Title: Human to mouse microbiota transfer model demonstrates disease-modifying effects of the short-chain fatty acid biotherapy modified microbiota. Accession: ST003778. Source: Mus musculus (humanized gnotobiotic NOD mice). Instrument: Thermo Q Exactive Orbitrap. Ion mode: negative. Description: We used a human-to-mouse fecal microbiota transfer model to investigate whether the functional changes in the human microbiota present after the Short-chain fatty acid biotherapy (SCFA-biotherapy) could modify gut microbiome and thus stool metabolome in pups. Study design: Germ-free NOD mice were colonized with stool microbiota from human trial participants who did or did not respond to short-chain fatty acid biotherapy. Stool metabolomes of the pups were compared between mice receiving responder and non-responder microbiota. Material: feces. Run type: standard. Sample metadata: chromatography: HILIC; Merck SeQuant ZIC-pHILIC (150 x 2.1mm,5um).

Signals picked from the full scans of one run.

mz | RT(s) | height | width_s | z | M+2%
105.0376 | 264 | 1.6e5 | 13 | - | -
129.0920 | 265 | 3.4e6 | 15 | 1 | -
740.4942 | 267 | 1.0e6 | 42 | - | -
391.3850 | 267 | 2.2e5 | 4 | - | -
107.0501 | 269 | 3.4e5 | 15 | - | -
453.2599 | 270 | 3.6e5 | 40 | - | -
516.3300 | 270 | 1.7e5 | 35 | - | -
535.2896 | 271 | 3.1e5 | 26 | - | -
167.1076 | 271 | 2.7e5 | 28 | 1 | -
171.1025 | 272 | 7.3e5 | 32 | - | -
537.2414 | 272 | 2.7e5 | 28 | - | -
581.2338 | 272 | 1.8e5 | 17 | - | -
173.0818 | 275 | 3.8e5 | 18 | - | -
228.1605 | 275 | 1.9e5 | 15 | - | -
159.0845 | 292 | 2.0e5 | 22 | - | -
96.9696 | 294 | 2.1e5 | 13 | - | -
99.0086 | 296 | 7.7e5 | 9 | 1 | -
407.2798 | 297 | 2.3e6 | 11 | 1 | 5
189.0767 | 297 | 1.8e6 | 8 | 1 | 2
115.0763 | 298 | 1.1e7 | 8 | 1 | -
149.0606 | 298 | 5.4e5 | 9 | - | -
207.0120 | 298 | 2.8e5 | 13 | 1 | -
214.1447 | 298 | 2.4e5 | 8 | 1 | -
107.0362 | 298 | 1.8e5 | 4 | - | -
222.0518 | 299 | 7.0e5 | 7 | 1 | -
193.0504 | 299 | 2.1e5 | 7 | - | -
147.0662 | 299 | 2.0e5 | 14 | - | -
179.0115 | 299 | 1.8e5 | 6 | - | -
181.0505 | 300 | 8.1e6 | 11 | 1 | 1
159.0661 | 300 | 1.3e6 | 6 | 1 | -
121.0294 | 300 | 8.7e5 | 21 | 1 | -
129.0556 | 300 | 5.2e5 | 14 | 1 | -
185.0818 | 300 | 3.2e5 | 6 | - | -
112.9697 | 300 | 2.2e5 | 4 | - | -
187.0974 | 300 | 1.9e5 | 6 | - | -
187.0611 | 300 | 1.7e5 | 8 | - | -
249.0879 | 301 | 2.1e6 | 9 | 1 | 2
113.9888 | 301 | 1.1e6 | 20 | - | -
157.0868 | 301 | 8.9e5 | 6 | 1 | -
298.1896 | 301 | 7.1e5 | 5 | 2 | -
143.0712 | 301 | 5.6e5 | 5 | - | -
173.1181 | 301 | 3.8e5 | 6 | - | -
112.9986 | 301 | 3.2e5 | 15 | - | -
597.3858 | 301 | 3.1e5 | 5 | 1 | -
127.0399 | 301 | 3.0e5 | 5 | - | -
259.0754 | 301 | 2.9e5 | 5 | - | -
333.0495 | 301 | 2.5e5 | 11 | - | -
112.9728 | 301 | 2.5e5 | 7 | - | -
237.1345 | 301 | 2.3e5 | 5 | - | -
261.1362 | 301 | 2.0e5 | 6 | - | -
159.1024 | 301 | 1.8e5 | 7 | - | -
164.0464 | 301 | 2.2e6 | 20 | 1 | -
312.0836 | 301 | 1.4e6 | 15 | 1 | -
174.9858 | 301 | 1.0e6 | 19 | 1 | -
190.0508 | 301 | 7.6e5 | 13 | 1 | -
285.0655 | 301 | 2.0e5 | 8 | - | -
113.0012 | 301 | 1.7e5 | 14 | - | -
112.9771 | 302 | 3.3e5 | 8 | - | -
229.0980 | 302 | 2.9e5 | 17 | 1 | -
261.1239 | 302 | 2.7e5 | 19 | 1 | -
90.9712 | 304 | 2.5e5 | 25 | - | -
112.9855 | 305 | 4.4e7 | 20 | - | -
96.9697 | 306 | 2.6e5 | 66 | - | -
328.8781 | 306 | 2.5e5 | 53 | - | -
222.9147 | 306 | 2.3e5 | 77 | - | -
185.1055 | 306 | 1.8e5 | 68 | - | -
400.8674 | 307 | 8.2e5 | 122 | - | -
371.2183 | 307 | 5.5e5 | 39 | - | -
440.8599 | 307 | 2.8e5 | 125 | - | -
506.8317 | 307 | 2.4e5 | 121 | - | -
112.9920 | 308 | 3.7e5 | 13 | - | -
416.8413 | 308 | 2.9e5 | 121 | - | -
138.0196 | 308 | 2.5e5 | 24 | - | -
113.0606 | 310 | 4.3e6 | 24 | 1 | 1
114.9896 | 310 | 2.0e5 | 20 | - | -
93.0344 | 311 | 1.9e5 | 21 | - | -
162.8939 | 312 | 1.7e5 | 23 | - | -
394.8502 | 312 | 1.6e5 | 64 | - | -
106.0410 | 314 | 6.5e5 | 4 | - | -
163.0624 | 314 | 2.5e5 | 25 | - | -
294.9033 | 316 | 8.0e5 | 139 | - | -
116.9070 | 316 | 4.2e5 | 25 | - | -
350.8696 | 316 | 2.5e5 | 140 | - | -
103.0399 | 317 | 1.6e6 | 24 | - | -
244.9056 | 317 | 2.2e5 | 149 | - | -
160.8968 | 317 | 1.8e5 | 23 | - | -
120.9011 | 317 | 1.6e5 | 23 | - | -
262.0831 | 318 | 6.7e5 | 25 | 1 | -
180.0336 | 318 | 2.4e5 | 26 | - | -
118.9040 | 319 | 4.2e5 | 25 | - | -
92.0215 | 326 | 2.1e5 | 13 | - | -
310.8774 | 328 | 2.9e5 | 144 | - | -
93.0187 | 328 | 1.7e5 | 11 | - | -
151.0399 | 330 | 1.2e7 | 32 | 1 | 1
433.1875 | 330 | 2.0e5 | 32 | - | -
107.0501 | 331 | 3.4e6 | 32 | 1 | -
101.0607 | 331 | 5.0e5 | 29 | - | -
146.9658 | 332 | 3.2e5 | 102 | - | -
106.0409 | 335 | 3.3e5 | 8 | - | -
93.0188 | 336 | 2.9e5 | 8 | - | -
217.0980 | 337 | 8.4e6 | 31 | 1 | 1
92.0215 | 337 | 4.0e5 | 11 | - | -
158.0610 | 337 | 1.9e5 | 23 | - | -
136.0403 | 341 | 7.3e6 | 24 | - | -
118.0297 | 343 | 2.1e5 | 25 | - | -
184.9911 | 343 | 1.7e5 | 37 | - | -
93.0188 | 344 | 4.0e5 | 18 | - | -
137.0436 | 345 | 5.6e5 | 23 | - | -
91.0220 | 347 | 9.6e6 | 28 | 1 | -
181.9916 | 347 | 6.7e5 | 34 | - | -
92.0215 | 350 | 5.5e5 | 16 | 1 | -
113.0356 | 372 | 4.6e6 | 40 | 1 | -
96.9697 | 381 | 2.2e5 | 21 | - | -
113.0607 | 388 | 6.6e5 | 10 | 1 | -
106.0410 | 390 | 5.0e5 | 7 | - | -
225.1607 | 391 | 1.5e6 | 68 | 1 | -
513.3287 | 392 | 1.1e6 | 116 | - | -
109.0406 | 392 | 1.5e5 | 10 | - | -
114.9362 | 397 | 4.7e5 | 93 | 1 | -
91.0219 | 398 | 1.8e5 | 30 | - | -
101.0607 | 399 | 4.6e5 | 11 | 1 | -
96.9696 | 401 | 1.9e5 | 12 | - | -
116.9344 | 403 | 2.4e5 | 84 | - | -
433.1875 | 404 | 1.6e5 | 16 | - | -
149.0467 | 405 | 6.6e5 | 8 | 1 | -
153.0304 | 405 | 2.8e5 | 11 | - | -
739.4970 | 406 | 9.9e5 | 81 | - | -
255.0409 | 406 | 2.0e5 | 7 | - | -
233.0928 | 406 | 1.8e5 | 8 | - | -
121.0293 | 407 | 6.6e7 | 6 | 1 | -
451.3284 | 407 | 2.6e6 | 79 | 1 | 5
677.4959 | 407 | 8.5e5 | 83 | 1 | 13
489.3026 | 407 | 2.9e5 | 77 | - | -
385.2342 | 407 | 1.7e5 | 115 | - | -
129.0556 | 408 | 3.5e5 | 10 | 1 | -
165.9966 | 408 | 3.1e5 | 7 | - | -
133.0869 | 409 | 9.0e5 | 8 | 1 | -
121.0405 | 413 | 1.2e6 | 9 | 1 | -
294.0730 | 421 | 1.8e5 | 12 | - | -
123.9020 | 423 | 6.9e5 | 703 | - | -
215.0784 | 425 | 2.0e5 | 12 | - | -
148.0790 | 426 | 2.4e5 | 5 | - | -
152.0827 | 427 | 9.2e6 | 12 | 1 | -
148.0580 | 427 | 6.6e5 | 16 | - | -
148.0505 | 427 | 4.2e5 | 13 | - | -
148.0725 | 427 | 2.9e5 | 7 | - | -
110.0722 | 428 | 6.9e5 | 12 | - | -
148.0627 | 429 | 4.7e7 | 17 | 1 | -
280.1048 | 429 | 1.2e7 | 17 | 1 | -
364.0869 | 429 | 1.6e6 | 18 | 1 | 4
302.0867 | 429 | 1.3e6 | 18 | 1 | -
740.4943 | 429 | 9.6e5 | 20 | 1 | 9
149.0598 | 429 | 8.5e5 | 16 | 1 | -
316.0814 | 429 | 5.2e5 | 15 | 1 | 42
346.0764 | 429 | 3.6e5 | 18 | 1 | -
667.1816 | 429 | 3.5e5 | 13 | 1 | 10
627.1624 | 429 | 1.6e5 | 12 | 1 | -
514.3243 | 430 | 3.7e6 | 78 | 1 | -
561.2167 | 430 | 2.7e6 | 17 | 1 | -
343.1004 | 430 | 1.8e6 | 17 | 1 | -
133.0392 | 430 | 8.5e5 | 16 | 1 | -
583.1986 | 430 | 6.2e5 | 13 | 1 | 6
408.0507 | 430 | 5.5e5 | 18 | 1 | -
132.0313 | 430 | 3.0e5 | 14 | - | -
386.0690 | 430 | 1.9e5 | 19 | - | -
90.9712 | 430 | 1.9e5 | 28 | - | -
605.1804 | 430 | 1.9e5 | 13 | 1 | -
106.0409 | 431 | 6.5e5 | 4 | - | -
146.0470 | 431 | 3.7e5 | 10 | - | -
148.0422 | 431 | 3.6e5 | 12 | - | -
713.4732 | 431 | 2.2e5 | 17 | - | -
148.0786 | 431 | 2.0e5 | 6 | - | -
107.0361 | 431 | 1.9e5 | 5 | - | -
342.0791 | 432 | 1.0e6 | 20 | 1 | -
487.3052 | 432 | 7.9e5 | 85 | - | -
326.1102 | 432 | 2.2e5 | 16 | - | -
320.0979 | 432 | 1.7e5 | 19 | - | -
537.2872 | 432 | 1.6e5 | 22 | - | -
448.0433 | 433 | 3.9e5 | 21 | - | -
148.0842 | 433 | 3.2e5 | 9 | - | -
282.1100 | 433 | 1.8e5 | 16 | - | -
535.2891 | 434 | 3.9e5 | 22 | - | -
514.0152 | 434 | 2.0e5 | 21 | - | -
124.9913 | 435 | 2.1e5 | 11 | - | -
90.9712 | 438 | 1.9e5 | 9 | - | -
87.0450 | 444 | 7.5e5 | 11 | - | -
87.0450 | 448 | 7.6e5 | 7 | 1 | -
90.9712 | 449 | 2.1e5 | 10 | - | -
106.0410 | 452 | 2.8e5 | 4 | - | -
147.0662 | 453 | 5.0e5 | 16 | - | -
90.9712 | 457 | 2.1e5 | 8 | - | -
137.0355 | 459 | 3.4e5 | 17 | 1 | -
90.9712 | 466 | 2.3e5 | 13 | - | -
90.9712 | 474 | 2.7e5 | 6 | - | -
106.0410 | 480 | 2.7e5 | 4 | - | -
272.9216 | 480 | 1.7e5 | 68 | - | -
394.8503 | 485 | 1.8e5 | 64 | - | -
312.9143 | 487 | 4.0e5 | 70 | - | -
146.9659 | 487 | 3.5e5 | 62 | - | -
612.7958 | 487 | 1.9e5 | 59 | - | -
